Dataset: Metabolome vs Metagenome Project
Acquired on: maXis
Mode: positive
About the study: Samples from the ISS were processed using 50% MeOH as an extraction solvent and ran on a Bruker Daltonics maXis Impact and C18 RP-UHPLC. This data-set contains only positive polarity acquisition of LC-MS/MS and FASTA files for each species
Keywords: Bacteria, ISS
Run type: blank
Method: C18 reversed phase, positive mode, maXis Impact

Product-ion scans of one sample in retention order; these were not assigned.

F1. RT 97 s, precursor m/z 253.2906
56.0600 70 / 95.0477 57 / 97.9889 59 / 115.9576 58 / 116.9852 56 / 118.9978 52 / 123.0809 54 / 138.0345 55 / 156.9741 54 / 165.0363 70 / 166.1311 67 / 170.9571 176 / 172.9524 56 / 176.9402 53 / 180.9248 96 / 184.9672 70 / 185.9310 64 / 191.9422 72 / 192.9599 52 / 198.9296 496 / 204.9341 73 / 204.9540 86 / 212.0727 52 / 212.9353 64 / 214.9251 58 / 215.1029 54 / 216.9408 265 / 217.9374 52 / 218.9435 58 / 224.9925 57 / 232.9580 54 / 234.9512 999 / 235.9494 137 / 236.9451 123 / 238.9152 67 / 242.9235 68

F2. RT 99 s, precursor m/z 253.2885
60.8964 84 / 84.9598 65 / 99.9875 53 / 115.0070 56 / 115.0389 72 / 118.0066 49 / 122.9707 58 / 123.0037 63 / 124.0842 68 / 128.9835 50 / 152.9528 109 / 155.0385 54 / 156.9179 58 / 165.8955 58 / 168.0146 60 / 174.9360 52 / 182.9343 65 / 183.1253 49 / 188.8864 51 / 190.0028 53 / 195.0726 50 / 198.9332 443 / 200.9976 69 / 208.9266 62 / 214.9077 85 / 216.9403 187 / 217.9399 71 / 218.9386 111 / 221.9291 76 / 230.9296 60 / 234.9509 999 / 235.9488 141 / 236.9516 258 / 237.9453 59 / 239.8595 58 / 246.9273 62

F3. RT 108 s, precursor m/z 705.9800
88.0716 68 / 211.0319 56 / 308.9053 66 / 311.2437 62 / 316.9369 59 / 323.2677 59 / 333.9484 78 / 372.0573 67 / 430.8306 55 / 460.9789 76 / 475.7738 67 / 481.2529 68 / 513.7361 76 / 518.0753 59 / 521.8694 64 / 522.7372 79 / 526.8494 64 / 537.0646 116 / 539.9940 62 / 582.0142 71 / 582.2734 67 / 593.1165 75 / 593.2714 97 / 600.8879 76 / 602.0212 99 / 602.0921 70 / 603.0102 72 / 613.7475 68 / 622.0337 61 / 644.0073 999 / 645.0125 306 / 666.9633 60 / 671.0510 76 / 672.0298 63 / 698.0016 60 / 705.9737 161

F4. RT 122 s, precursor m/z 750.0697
129.0517 999 / 129.0851 94 / 130.0581 81 / 130.1615 104 / 222.1602 75 / 354.8974 81 / 390.3837 107 / 396.8597 89 / 444.5127 101 / 446.9007 78 / 447.1781 91 / 450.9188 84 / 479.7538 75 / 485.9173 115 / 486.7678 101 / 491.2693 96 / 498.7971 110 / 499.9966 71 / 500.8192 104 / 516.4883 107 / 516.8317 117 / 519.5423 107 / 529.8240 115 / 533.9548 86 / 541.7461 89 / 554.6479 88 / 575.8346 86 / 580.3561 84 / 602.0335 94 / 637.1927 83 / 643.9986 201 / 656.0524 81 / 664.0145 86 / 670.7059 101 / 705.9845 140 / 723.9974 112

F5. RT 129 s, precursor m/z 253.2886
61.0563 50 / 77.0833 79 / 99.9885 71 / 106.9847 71 / 110.0703 67 / 123.0170 80 / 130.9256 50 / 146.1498 67 / 158.9290 57 / 158.9691 52 / 167.9153 51 / 168.9719 58 / 171.0611 52 / 176.8977 48 / 176.9321 54 / 183.9548 48 / 185.9283 53 / 186.9027 83 / 194.9061 59 / 194.9255 79 / 194.9476 52 / 197.8870 48 / 197.9904 71 / 198.9300 282 / 209.9647 80 / 210.7663 63 / 210.9712 54 / 211.0579 70 / 212.9179 60 / 213.9407 70 / 214.9266 51 / 216.9408 338 / 218.9435 110 / 234.9507 999 / 235.9487 59 / 236.9507 237

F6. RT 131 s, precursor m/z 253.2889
78.8863 44 / 98.9872 41 / 114.9025 51 / 135.0266 51 / 148.0618 59 / 152.9461 43 / 153.0572 58 / 170.9961 41 / 174.9124 41 / 176.9850 44 / 178.9421 47 / 180.9189 70 / 183.0661 44 / 192.0993 51 / 194.9866 57 / 196.9178 49 / 198.9299 451 / 200.9224 60 / 201.9146 48 / 206.9772 48 / 213.0031 55 / 214.9205 55 / 215.7828 52 / 216.9426 247 / 217.0755 45 / 217.9386 85 / 219.9408 42 / 221.9321 44 / 224.9899 43 / 234.9513 999 / 235.1417 57 / 235.9458 163 / 236.9513 59 / 237.9406 47 / 239.9247 46 / 240.9537 64

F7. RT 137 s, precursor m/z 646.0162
97.0310 96 / 128.1473 96 / 215.2401 67 / 280.7699 77 / 312.9541 79 / 335.7019 69 / 342.8603 83 / 351.0173 80 / 357.8812 74 / 360.9187 91 / 361.0698 70 / 361.9278 107 / 393.9743 67 / 395.4158 101 / 423.3907 93 / 424.1805 87 / 429.3220 97 / 436.8471 74 / 437.7492 71 / 443.1017 80 / 447.8226 70 / 462.7863 73 / 476.7675 79 / 479.3363 96 / 480.4163 67 / 491.0449 83 / 504.2733 74 / 507.9584 77 / 521.3295 89 / 526.8726 73 / 532.2706 81 / 539.8187 90 / 554.1240 73 / 584.7948 80 / 601.9022 73 / 644.0096 999

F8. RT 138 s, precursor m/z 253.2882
84.9580 61 / 88.9545 62 / 99.0862 64 / 100.9890 67 / 105.0301 63 / 106.9642 83 / 125.1407 64 / 138.9612 61 / 149.0797 61 / 150.1618 67 / 156.9754 77 / 168.0118 56 / 170.9683 62 / 177.0090 72 / 198.9289 440 / 199.9308 81 / 200.0660 60 / 200.9285 64 / 204.9771 53 / 208.9235 53 / 212.9337 76 / 212.9743 60 / 213.0091 56 / 213.9201 66 / 216.9386 261 / 217.9391 83 / 218.9329 82 / 220.0793 116 / 223.1036 64 / 233.9150 77 / 234.9509 999 / 234.9948 95 / 235.9491 269 / 236.9521 104 / 239.9368 56 / 242.9205 64

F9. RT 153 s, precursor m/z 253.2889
99.9847 121 / 106.9354 78 / 110.0641 74 / 110.9753 67 / 147.0526 81 / 147.0815 72 / 152.9098 86 / 153.0672 71 / 165.9007 79 / 168.9315 74 / 170.8871 80 / 175.0045 92 / 180.9262 86 / 185.0188 72 / 186.9028 89 / 186.9382 69 / 187.9261 74 / 191.9782 98 / 198.9265 254 / 203.9338 79 / 204.9428 75 / 205.0453 77 / 209.1045 69 / 211.0407 72 / 211.0782 67 / 213.9210 77 / 216.9393 304 / 216.9760 73 / 218.9358 110 / 230.9306 68 / 234.9510 999 / 235.9476 105 / 236.9473 133 / 238.9155 85 / 248.9339 74 / 249.9417 78

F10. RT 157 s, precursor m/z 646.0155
133.0588 102 / 141.0663 88 / 153.0966 83 / 231.1472 99 / 261.0850 123 / 277.1310 93 / 327.1574 95 / 337.2041 90 / 344.8803 111 / 363.8097 95 / 364.3256 119 / 372.8016 114 / 396.8454 109 / 410.8536 90 / 426.8007 111 / 427.1663 119 / 436.8055 121 / 442.0018 111 / 450.8177 100 / 455.8757 85 / 490.7233 109 / 493.3337 100 / 496.3319 92 / 516.3801 88 / 524.2610 137 / 530.3414 102 / 534.7776 90 / 535.3661 104 / 551.7726 92 / 555.2664 87 / 559.8053 102 / 561.8013 93 / 564.0795 135 / 586.7818 114 / 622.0196 99 / 644.0069 999

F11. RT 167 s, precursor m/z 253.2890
80.9800 101 / 84.9589 135 / 88.9488 115 / 115.9148 107 / 115.9595 98 / 120.9554 108 / 131.9649 129 / 133.0198 98 / 133.9707 138 / 135.0128 107 / 142.0503 119 / 156.0898 124 / 159.0518 124 / 164.1361 126 / 171.0196 143 / 174.9844 126 / 178.0763 110 / 180.9154 93 / 185.1404 114 / 194.0578 94 / 198.9304 444 / 199.9302 94 / 200.9441 107 / 203.8826 105 / 213.0322 114 / 216.1276 110 / 216.9409 353 / 217.9436 155 / 218.9400 107 / 229.0786 94 / 230.9297 114 / 234.9507 999 / 235.9514 161 / 236.9460 211 / 239.1551 114 / 242.9142 94

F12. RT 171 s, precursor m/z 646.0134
84.0862 113 / 129.1088 104 / 136.0659 92 / 138.0586 89 / 168.0663 101 / 172.1107 92 / 182.0134 95 / 183.0340 82 / 224.1084 112 / 226.1575 86 / 260.1103 80 / 262.9063 109 / 315.2196 83 / 326.2773 83 / 356.8816 92 / 413.0973 86 / 414.8688 98 / 422.1810 103 / 426.8256 82 / 429.2233 86 / 449.9320 86 / 451.1768 97 / 472.8605 104 / 493.9700 89 / 495.2344 85 / 507.9138 89 / 508.1064 80 / 532.2708 100 / 539.7450 92 / 559.8244 101 / 565.9131 86 / 572.0823 94 / 644.0117 999 / 644.0789 114 / 644.1270 94 / 646.0102 103

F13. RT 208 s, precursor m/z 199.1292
72.9854 85 / 84.9612 165 / 85.9338 111 / 88.9508 102 / 94.0619 99 / 100.9969 87 / 107.0465 175 / 107.0650 118 / 112.1028 104 / 118.9155 125 / 120.9547 184 / 122.9503 208 / 123.0414 114 / 125.8578 81 / 131.9924 87 / 138.9581 279 / 140.9596 208 / 145.0035 85 / 152.9479 113 / 153.0672 102 / 154.0195 151 / 154.0723 74 / 155.0758 81 / 156.9612 696 / 157.9693 81 / 158.9697 357 / 159.1898 93 / 168.9540 74 / 169.0858 145 / 174.9753 999 / 176.9796 267 / 183.9496 80 / 192.9789 152 / 193.0457 106 / 194.9150 83 / 196.0764 95

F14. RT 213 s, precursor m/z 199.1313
74.9326 118 / 84.9585 144 / 99.9825 121 / 102.9481 95 / 117.9505 90 / 118.9978 90 / 120.9516 273 / 122.9490 232 / 130.0808 95 / 131.9946 93 / 132.9680 144 / 134.9431 99 / 138.9520 385 / 140.8303 116 / 140.9582 120 / 140.9813 151 / 147.9796 110 / 150.9104 95 / 152.0579 86 / 152.9519 97 / 156.9616 857 / 158.9718 204 / 164.9674 86 / 165.0722 92 / 168.1048 110 / 168.9228 112 / 170.9624 99 / 171.0170 120 / 174.9738 999 / 175.0098 106 / 176.9829 316 / 177.9834 157 / 184.1113 95 / 188.9767 110 / 192.9806 424 / 194.9893 194

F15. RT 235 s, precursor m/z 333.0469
91.0512 121 / 105.0292 111 / 105.0699 102 / 150.0548 97 / 154.9892 82 / 156.0703 102 / 157.1049 118 / 170.0822 84 / 173.0139 84 / 173.0505 88 / 194.0124 99 / 199.0147 82 / 199.0848 97 / 212.0208 101 / 215.9159 82 / 217.9625 87 / 221.0254 82 / 221.0668 116 / 222.9713 91 / 223.9014 114 / 235.0157 104 / 237.9404 121 / 247.9916 110 / 248.0417 105 / 249.0979 84 / 252.8960 90 / 268.9052 113 / 270.9055 102 / 272.8768 85 / 274.8987 110 / 295.1902 88 / 296.1918 111 / 308.8875 101 / 313.2125 105 / 331.1971 360 / 333.0435 999

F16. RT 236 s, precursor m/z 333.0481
49.9663 93 / 92.0450 234 / 93.0538 87 / 101.0242 91 / 108.0392 135 / 109.0415 76 / 110.0548 80 / 124.0453 78 / 127.0431 131 / 153.0207 77 / 154.0502 78 / 155.0619 95 / 156.0680 167 / 161.9987 82 / 167.1319 78 / 170.0356 98 / 177.0416 80 / 194.8943 80 / 197.9617 85 / 227.0745 82 / 230.0352 183 / 231.9804 87 / 238.0600 75 / 239.9934 197 / 249.0320 76 / 260.9058 75 / 262.9778 82 / 277.1015 85 / 286.8617 94 / 295.9456 75 / 296.0174 81 / 307.0561 113 / 311.8503 80 / 322.9919 78 / 331.1963 206 / 333.0458 999

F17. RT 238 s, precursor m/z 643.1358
84.0790 37 / 86.0965 35 / 96.0427 33 / 141.1019 35 / 155.0818 35 / 155.1179 44 / 162.0798 34 / 167.1270 34 / 207.1458 31 / 219.1485 31 / 248.1192 32 / 261.1160 36 / 283.8664 35 / 289.1390 32 / 291.1809 37 / 333.0626 999 / 334.0625 201 / 335.0642 98 / 356.1948 36 / 367.0300 43 / 385.0507 57 / 387.0880 36 / 410.8379 38 / 411.7893 36 / 414.8470 32 / 425.1066 41 / 427.3433 33 / 440.7408 35 / 475.5446 40 / 480.8959 32 / 500.2817 34 / 509.8197 32 / 513.9080 33 / 568.3229 37 / 571.7639 33 / 602.0301 60

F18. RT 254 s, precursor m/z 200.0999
55.8905 108 / 66.9912 113 / 108.0422 86 / 109.0965 130 / 118.9458 83 / 120.9423 108 / 121.9413 83 / 124.9917 95 / 126.0072 106 / 134.9412 96 / 138.9517 352 / 140.9599 103 / 145.9554 93 / 150.9838 110 / 152.9590 120 / 156.9630 572 / 158.9718 191 / 159.9708 93 / 163.0048 88 / 167.9658 101 / 168.9242 95 / 170.0591 95 / 170.9599 183 / 174.9727 999 / 175.9725 100 / 176.8960 85 / 176.9763 191 / 177.9862 115 / 182.0939 96 / 182.9453 101 / 186.1237 103 / 192.9835 105 / 193.0264 101 / 194.9874 90 / 195.9205 108 / 196.0847 103

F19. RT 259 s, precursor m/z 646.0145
89.9397 119 / 127.1210 145 / 136.0723 113 / 139.0887 126 / 160.0739 132 / 168.1127 121 / 187.1095 115 / 190.0331 141 / 201.1218 138 / 260.1352 115 / 295.1256 125 / 354.2015 140 / 358.1671 117 / 386.8923 123 / 389.3675 128 / 416.9608 119 / 417.8320 140 / 417.8665 119 / 429.2109 117 / 430.3195 126 / 434.5070 113 / 439.1021 121 / 459.1117 128 / 461.7777 132 / 465.7291 121 / 476.2816 140 / 481.4845 128 / 493.2542 121 / 522.8149 117 / 525.2586 136 / 525.7805 190 / 534.7426 132 / 542.2418 117 / 546.2859 134 / 566.7031 140 / 644.0085 999

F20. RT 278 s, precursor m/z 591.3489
105.0680 41 / 117.0688 74 / 191.0865 30 / 233.1326 196 / 234.1342 57 / 278.1905 999 / 279.1925 214 / 280.1945 30

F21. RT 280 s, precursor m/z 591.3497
93.0121 127 / 102.0686 137 / 105.0729 116 / 117.0724 116 / 136.0728 158 / 197.1328 121 / 215.1060 125 / 233.1353 204 / 234.1430 141 / 241.1452 139 / 268.1702 118 / 278.1898 999 / 279.1964 137 / 294.6818 148 / 295.1993 118 / 321.3870 120 / 329.8995 111 / 330.0837 111 / 354.0331 130 / 357.8135 118 / 373.7158 121 / 376.0251 114 / 392.1771 114 / 409.2717 139 / 409.3481 150 / 421.3195 128 / 448.2300 139 / 453.2481 137 / 460.7999 120 / 462.1451 116 / 496.1195 155 / 502.7879 132 / 505.2336 114 / 509.2451 113 / 516.2357 141 / 524.7074 120

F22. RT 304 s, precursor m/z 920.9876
84.0790 297 / 86.0961 498 / 110.0704 365 / 115.0868 289 / 120.0813 401 / 129.1019 541 / 130.0648 281 / 155.0806 445 / 159.0905 313 / 169.0652 541 / 191.0993 999 / 193.1093 393 / 199.1043 353 / 200.1392 297 / 213.1266 389 / 213.1630 541 / 216.0941 417 / 226.1277 289 / 231.1029 277 / 232.1078 313 / 297.2469 325 / 340.1898 305 / 352.0537 301 / 376.6501 297 / 438.6900 281 / 443.3573 285 / 541.1825 305 / 572.3145 305 / 604.5050 325 / 604.7543 281 / 646.3794 293 / 679.6845 313 / 710.3464 345 / 799.3609 385 / 901.9854 397 / 917.2881 317

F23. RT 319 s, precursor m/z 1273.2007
84.0807 149 / 86.0974 274 / 120.0795 616 / 159.0896 221 / 165.1022 301 / 174.0748 201 / 187.0696 250 / 228.1335 244 / 244.1210 147 / 248.1411 209 / 259.1091 203 / 261.0979 145 / 261.1292 178 / 276.1358 999 / 277.1368 301 / 307.1262 164 / 313.1828 164 / 389.2176 385 / 390.2249 301 / 413.2184 186 / 473.7729 145 / 488.2838 156 / 502.3015 223 / 506.2036 160 / 584.2806 154 / 627.2614 145 / 685.2772 168 / 740.3250 170 / 767.2869 154 / 916.9000 151 / 931.6646 174 / 1194.4929 149 / 1212.3816 158 / 1259.6880 149 / 1265.3953 151 / 1273.1859 364

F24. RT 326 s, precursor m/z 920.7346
86.0938 204 / 102.0532 240 / 120.0801 608 / 129.1007 646 / 136.0753 323 / 141.0687 242 / 157.1311 200 / 159.0896 337 / 173.0924 353 / 173.1263 258 / 185.1609 212 / 191.1028 999 / 192.1049 264 / 201.0866 204 / 201.1258 178 / 228.1661 224 / 230.0810 218 / 243.1327 313 / 250.1617 176 / 258.1485 200 / 260.1068 278 / 304.1661 301 / 366.1887 212 / 373.1760 184 / 388.1357 186 / 472.2234 188 / 490.2241 266 / 494.2585 220 / 578.3038 224 / 592.2068 222 / 617.3037 218 / 618.3032 200 / 679.8628 202 / 757.4344 176 / 850.1819 176 / 901.4413 186

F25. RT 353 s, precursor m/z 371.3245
123.9338 117 / 125.9939 103 / 144.0142 120 / 210.1609 103 / 213.0855 107 / 224.9454 113 / 227.2231 115 / 227.9638 113 / 247.9334 148 / 268.2628 999 / 269.2655 211 / 271.9416 148 / 279.1668 120 / 280.1288 107 / 280.9733 108 / 281.8971 103 / 285.0130 112 / 285.9972 117 / 287.9516 105 / 310.0002 105 / 313.2096 130 / 317.9998 108 / 320.8884 110 / 325.2261 127 / 329.1743 112 / 369.2962 208

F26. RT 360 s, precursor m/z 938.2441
120.0805 999 / 129.1017 913 / 130.1048 244 / 136.0774 194 / 145.0979 473 / 157.0957 215 / 161.0952 417 / 173.0931 636 / 183.1121 221 / 187.1149 222 / 205.1009 291 / 212.1414 175 / 230.1127 212 / 231.0990 178 / 240.1366 327 / 258.1432 219 / 259.0925 205 / 261.1309 182 / 262.1407 561 / 311.1625 275 / 343.1513 194 / 361.1966 198 / 387.1992 230 / 388.1351 230 / 454.1943 230 / 471.2651 168 / 473.2215 189 / 490.2292 249 / 618.3035 226 / 627.3461 176 / 720.3896 205 / 731.3749 268 / 768.3391 194 / 844.4354 206 / 845.9362 210 / 894.4660 182

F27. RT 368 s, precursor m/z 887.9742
101.0729 326 / 120.0814 742 / 129.1015 528 / 130.0551 204 / 140.0718 232 / 157.0962 250 / 159.0494 179 / 173.0931 383 / 183.1646 186 / 185.1340 225 / 191.1018 999 / 205.0922 237 / 213.1247 248 / 230.1563 386 / 243.1363 395 / 244.1279 250 / 285.1816 175 / 304.1704 188 / 314.1581 246 / 316.1590 175 / 329.1830 278 / 342.2073 179 / 439.2187 181 / 440.2108 227 / 440.2775 181 / 487.2595 331 / 562.2540 198 / 581.3052 191 / 600.3438 216 / 641.3851 243 / 642.3168 177 / 655.9664 204 / 700.3513 200 / 701.3596 220 / 762.4123 181 / 780.4151 276

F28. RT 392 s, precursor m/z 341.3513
95.0924 49 / 97.0996 71 / 105.0321 62 / 109.0986 133 / 135.0013 55 / 158.9241 57 / 160.9176 52 / 165.0671 54 / 175.1466 46 / 181.1616 52 / 194.0662 56 / 201.1669 52 / 215.1019 68 / 225.9304 46 / 226.9106 52 / 227.0582 65 / 230.9328 62 / 232.1246 49 / 239.2413 80 / 244.8888 79 / 245.1004 50 / 263.1901 52 / 264.0680 48 / 268.9521 54 / 295.9287 57 / 296.2953 999 / 297.3000 234 / 298.1591 48 / 298.3136 55 / 299.9055 49 / 305.9116 54 / 309.0594 49 / 317.1956 103 / 320.8777 60 / 323.2226 72 / 341.3488 49

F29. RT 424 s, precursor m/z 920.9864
120.0848 65 / 129.1018 49 / 157.0953 22 / 160.0791 27 / 184.0657 22 / 191.1031 62 / 205.0962 22 / 212.1397 37 / 223.1038 25 / 230.0879 21 / 243.1345 35 / 245.0757 31 / 258.1429 24 / 259.0969 29 / 301.1408 999 / 302.1418 205 / 329.1836 32 / 334.1360 20 / 353.2297 21 / 356.2188 20 / 388.1707 27 / 392.7249 21 / 411.2209 21 / 453.2655 21 / 488.2478 24 / 491.2358 21 / 535.2052 21 / 569.2382 30 / 644.0045 82 / 721.4043 24 / 726.7803 27 / 729.0866 21 / 747.6683 20 / 787.9030 20 / 904.4569 27

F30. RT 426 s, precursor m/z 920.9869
102.0533 99 / 120.0805 109 / 121.0798 36 / 129.1032 57 / 157.0948 51 / 191.1036 231 / 191.1326 69 / 192.1063 52 / 231.0971 52 / 259.0919 75 / 282.1877 37 / 285.2408 40 / 301.1400 999 / 302.1419 190 / 304.1759 71 / 306.1213 37 / 332.1350 37 / 343.1994 37 / 351.1667 38 / 359.2028 37 / 368.1952 61 / 372.1844 44 / 388.1997 44 / 405.2279 50 / 454.2056 39 / 490.2353 49 / 593.8487 38 / 644.0179 85 / 682.7148 37 / 700.3595 45 / 701.3360 44 / 705.3011 58 / 731.3856 40 / 789.3937 44 / 837.4730 48 / 845.4713 46

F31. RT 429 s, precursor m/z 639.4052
129.0988 28 / 171.0589 22 / 180.9476 24 / 199.0915 29 / 211.0292 23 / 215.0857 21 / 238.9493 26 / 247.2025 22 / 283.2653 22 / 300.8909 26 / 301.1392 32 / 310.8688 21 / 312.9085 24 / 318.0991 21 / 328.8678 26 / 339.2185 52 / 347.2103 30 / 357.2253 29 / 358.2349 21 / 360.8622 21 / 362.1624 24 / 375.0660 30 / 375.1892 22 / 400.7108 21 / 405.0640 24 / 408.9301 22 / 435.2532 24 / 443.1646 26 / 458.8051 21 / 477.8057 23 / 478.9666 22 / 504.9746 23 / 540.2578 21 / 553.3076 24 / 610.3301 23 / 639.4079 999

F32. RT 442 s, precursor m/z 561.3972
86.0942 79 / 147.1201 90 / 157.0426 91 / 164.0064 90 / 196.8622 75 / 220.9384 82 / 246.1473 95 / 262.9096 88 / 274.9019 87 / 277.2206 90 / 283.1166 81 / 292.2300 91 / 293.1789 79 / 295.2248 79 / 301.2014 109 / 321.2451 90 / 327.1325 85 / 342.8421 79 / 344.8880 78 / 359.2365 75 / 373.2319 87 / 392.8193 79 / 405.2002 90 / 407.2155 75 / 407.9981 87 / 420.2554 94 / 435.2119 75 / 444.9744 92 / 488.3222 79 / 496.8285 87 / 498.7844 87 / 502.1821 107 / 509.7883 87 / 513.1107 75 / 532.1930 84 / 561.3961 999

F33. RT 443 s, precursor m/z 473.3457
130.0855 70 / 174.0329 62 / 189.0452 65 / 194.9368 66 / 201.0767 78 / 202.0674 91 / 203.1115 66 / 217.9582 95 / 218.9396 66 / 228.2010 85 / 261.1334 68 / 280.9900 74 / 291.1639 82 / 320.8991 70 / 333.2008 78 / 339.2282 131 / 343.2397 81 / 355.1601 79 / 355.3137 74 / 363.2072 78 / 373.8044 74 / 380.0993 72 / 389.8267 99 / 394.9576 73 / 395.1671 73 / 397.2048 87 / 401.2483 68 / 401.8059 82 / 405.8647 64 / 413.7805 69 / 419.2046 86 / 436.2036 69 / 437.8409 86 / 451.1643 65 / 457.1631 64 / 473.3423 999

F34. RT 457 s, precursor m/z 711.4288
130.0492 72 / 177.0434 86 / 185.0784 75 / 190.0551 76 / 205.1024 102 / 211.1333 75 / 213.0992 125 / 229.1179 78 / 242.9888 102 / 276.9923 75 / 289.9746 81 / 304.8245 73 / 317.2312 81 / 337.2227 76 / 343.2289 86 / 345.2352 86 / 373.2244 98 / 383.2180 75 / 405.8608 108 / 428.8571 82 / 429.8374 92 / 435.1456 75 / 439.3732 98 / 446.9939 79 / 461.1375 130 / 465.2275 73 / 507.1169 78 / 540.1564 79 / 541.7562 82 / 548.2580 108 / 557.4661 73 / 585.1703 84 / 588.2762 76 / 600.4210 99 / 616.7957 76 / 711.4246 999

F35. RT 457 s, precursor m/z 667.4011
146.9731 57 / 173.0666 61 / 175.1336 61 / 233.2558 54 / 278.2112 81 / 303.1885 53 / 311.1249 61 / 311.2879 58 / 329.2358 57 / 334.7777 53 / 336.1469 54 / 337.0658 60 / 339.2280 120 / 343.2157 54 / 347.2549 77 / 350.8835 67 / 357.2312 53 / 359.1650 58 / 372.8980 64 / 373.2129 59 / 374.9122 53 / 377.2689 65 / 383.2880 61 / 387.2837 58 / 389.1794 58 / 389.2148 59 / 397.1653 64 / 405.1843 63 / 423.8084 71 / 469.8138 57 / 474.8990 61 / 502.7705 67 / 572.9436 55 / 654.8372 62 / 665.4775 77 / 667.3998 999

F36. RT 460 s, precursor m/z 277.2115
80.9496 174 / 91.0590 88 / 97.0041 64 / 105.0744 91 / 116.9919 63 / 121.0276 94 / 125.0918 90 / 142.9997 64 / 146.1140 101 / 147.1250 83 / 149.0220 999 / 150.0352 102 / 151.1085 93 / 161.1347 72 / 162.8983 72 / 175.0941 90 / 181.9599 61 / 194.9230 61 / 195.0812 71 / 196.0292 78 / 196.1210 68 / 198.1334 84 / 199.1336 86 / 203.0847 76 / 205.1479 63 / 205.8091 73 / 213.0730 67 / 217.0114 72 / 217.0963 63 / 221.0951 86 / 223.7485 72 / 224.0073 65 / 234.1097 78 / 234.1310 121 / 241.0189 67 / 275.2747 67

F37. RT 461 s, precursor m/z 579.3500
155.0279 103 / 184.9891 53 / 196.8678 53 / 213.0062 53 / 277.1245 57 / 277.2271 59 / 279.1104 52 / 284.0138 55 / 287.1380 53 / 300.0915 61 / 301.1369 145 / 302.1509 83 / 303.1400 63 / 305.2398 69 / 306.1934 68 / 307.0009 79 / 307.2204 62 / 308.9232 60 / 311.2545 53 / 315.1378 122 / 322.2395 73 / 323.2180 63 / 327.2224 58 / 332.1494 57 / 335.2142 57 / 341.2355 102 / 353.2296 67 / 366.7697 58 / 398.8467 70 / 424.0375 78 / 443.8429 66 / 450.2738 92 / 453.2145 70 / 576.4203 59 / 577.3198 85 / 579.3488 999

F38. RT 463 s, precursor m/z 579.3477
133.0887 86 / 171.0977 76 / 178.9476 89 / 241.0218 104 / 249.1504 104 / 267.1588 131 / 272.9113 82 / 280.8999 83 / 281.0765 82 / 283.2236 111 / 285.1698 82 / 295.1427 78 / 295.2213 93 / 301.1047 79 / 301.1395 326 / 303.1770 76 / 303.1997 80 / 304.2658 78 / 305.2419 111 / 308.9510 92 / 311.2145 140 / 311.2539 78 / 312.0686 82 / 315.1349 87 / 323.1750 80 / 329.1671 83 / 402.1646 86 / 431.3428 85 / 453.2059 130 / 510.7716 75 / 538.5403 85 / 575.4106 97 / 576.4152 422 / 577.4208 182 / 577.5425 103 / 579.3475 999

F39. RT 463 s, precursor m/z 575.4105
88.0475 55 / 159.0795 67 / 171.1003 61 / 193.1203 53 / 203.0717 55 / 219.1778 55 / 226.9384 62 / 228.0028 51 / 258.8607 61 / 262.9257 77 / 267.1848 57 / 274.2101 56 / 295.2042 55 / 301.1356 113 / 301.1633 62 / 304.2589 58 / 309.1782 95 / 318.8689 54 / 321.2463 81 / 326.8988 56 / 337.9786 61 / 342.8420 55 / 361.2890 62 / 367.0362 57 / 383.1360 52 / 407.9618 56 / 416.0115 56 / 420.8097 52 / 427.1788 61 / 439.3479 53 / 458.1624 56 / 495.3611 53 / 501.7500 55 / 510.8795 51 / 531.3906 79 / 575.4134 999

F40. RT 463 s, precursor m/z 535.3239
141.0546 52 / 145.1208 51 / 173.0744 54 / 199.0513 59 / 209.8497 55 / 221.8464 43 / 223.0858 50 / 232.0943 49 / 235.1419 46 / 239.0907 50 / 240.9169 44 / 248.9779 48 / 285.1711 62 / 287.1143 44 / 301.0943 50 / 302.3409 54 / 303.1825 287 / 304.1817 108 / 305.2549 44 / 307.2552 54 / 329.1743 55 / 342.8715 44 / 343.2218 69 / 344.8842 44 / 347.2547 58 / 350.8275 56 / 370.9694 45 / 405.0040 64 / 409.1874 44 / 417.1353 56 / 449.2207 44 / 508.7250 45 / 515.4520 57 / 532.3835 124 / 533.3948 174 / 535.3224 999
